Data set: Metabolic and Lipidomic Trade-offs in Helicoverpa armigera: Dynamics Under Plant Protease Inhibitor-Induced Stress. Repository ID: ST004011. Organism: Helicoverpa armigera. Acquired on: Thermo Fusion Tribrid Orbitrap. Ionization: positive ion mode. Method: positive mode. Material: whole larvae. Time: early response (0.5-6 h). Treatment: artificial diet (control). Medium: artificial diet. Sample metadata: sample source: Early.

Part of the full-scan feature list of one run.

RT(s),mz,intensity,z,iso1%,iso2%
356,606.4729,1.1e5,1,37,-
356,297.2575,1.1e5,-,-,-
356,367.3569,1.0e5,-,-,-
356,395.2555,1.0e5,-,-,-
356,341.3201,1.0e5,-,-,-
356,295.2418,1.0e5,-,-,-
356,299.2368,9.8e4,-,-,-
356,301.2524,9.7e4,-,-,-
356,864.5839,9.7e4,1,37,-
356,281.2262,9.0e4,-,-,-
356,367.2995,8.5e4,-,-,-
356,343.2995,8.1e4,-,-,-
356,611.4283,8.1e4,1,43,-
356,327.2680,8.0e4,-,-,-
356,287.2368,7.7e4,-,-,-
356,309.2575,7.6e4,-,-,-
356,311.2732,7.6e4,-,-,-
356,275.2368,7.5e4,-,-,-
356,544.3377,7.5e4,-,-,-
356,848.5660,7.4e4,1,68,-
356,313.2524,7.3e4,-,-,-
356,259.2419,6.3e4,-,-,-
356,339.3046,6.2e4,-,-,-
356,353.3200,6.2e4,-,-,-
356,591.1443,5.9e4,-,-,-
356,231.2107,5.9e4,-,-,-
356,285.2212,5.7e4,-,-,-
356,243.2107,5.7e4,-,-,-
356,329.2838,5.6e4,-,-,-
356,285.2576,5.6e4,-,-,-
356,259.2056,5.6e4,-,-,-
356,850.5209,5.6e4,-,-,-
356,836.5894,5.3e4,-,-,-
356,363.3046,5.1e4,-,-,-
356,458.3996,4.9e4,-,-,-
356,385.3674,4.7e4,-,-,-
356,261.2212,4.5e4,-,-,-
358,629.4390,8.9e5,1,41,-
358,466.3292,5.6e5,1,26,-
358,546.4519,5.5e5,1,40,7
358,680.5101,4.7e5,1,40,-
358,832.5709,3.1e5,-,-,-
358,295.2266,2.5e5,1,22,-
358,626.5009,2.4e5,1,50,-
358,591.3635,1.8e5,1,42,-
358,651.4211,1.6e5,-,-,-
358,393.3514,1.5e5,-,-,-
358,607.4572,1.4e5,1,44,-
358,255.2106,1.3e5,-,-,-
358,488.3112,1.3e5,-,-,-
358,327.3044,1.0e5,-,-,-
358,532.4362,9.4e4,1,32,-
358,1184.6425,8.2e4,-,-,-
358,338.2921,7.5e4,-,-,-
358,852.5370,7.1e4,-,-,-
358,229.1950,6.5e4,-,-,-
358,780.5533,6.3e4,-,-,-
358,609.4737,6.1e4,-,-,-
358,786.5281,6.0e4,-,-,-
358,611.4886,5.2e4,-,-,-
358,938.5160,5.2e4,-,-,-
358,560.4423,5.0e4,-,-,-
358,804.5369,4.9e4,-,-,-
358,510.2934,4.9e4,-,-,-
358,314.3052,4.8e4,-,-,-
358,353.2837,4.5e4,-,-,-
358,580.4203,4.4e4,-,-,-
360,678.4944,2.4e5,1,38,-
360,667.4160,1.6e5,1,38,-
360,423.3449,1.1e5,-,-,-
360,921.4897,1.0e5,1,60,-
360,1184.9772,7.8e4,-,-,-
360,1190.3128,7.2e4,3,128,-
360,489.3573,6.4e4,-,-,-
360,728.5315,5.9e4,-,-,-
360,1185.3112,5.7e4,-,-,-
362,544.3633,7.6e5,1,36,7
362,533.2799,5.1e5,1,38,-
362,527.3367,4.4e5,1,33,-
362,339.2892,1.9e5,1,27,-
362,685.5157,1.7e5,1,68,-
362,643.4560,4.3e4,-,-,-
362,353.2321,4.3e4,-,-,-
364,701.5106,1.2e5,1,52,-
364,661.4664,1.1e5,-,-,-
364,628.5151,9.5e4,1,46,-
364,311.1852,9.1e4,-,-,-
364,266.1725,9.0e4,-,-,-
364,1190.9841,6.8e4,-,-,-
364,647.4505,5.9e4,-,-,-
364,725.5087,5.5e4,1,63,-
364,512.3946,5.0e4,-,-,-
364,538.4313,4.8e4,-,-,-
364,579.4265,4.6e4,-,-,-
366,408.3083,1.2e6,1,23,3
366,562.4831,7.3e5,1,39,7
366,468.3448,1.8e5,-,-,-
366,854.5528,8.4e4,1,48,-
366,652.4247,7.5e4,-,-,-
366,647.4888,6.0e4,1,52,-
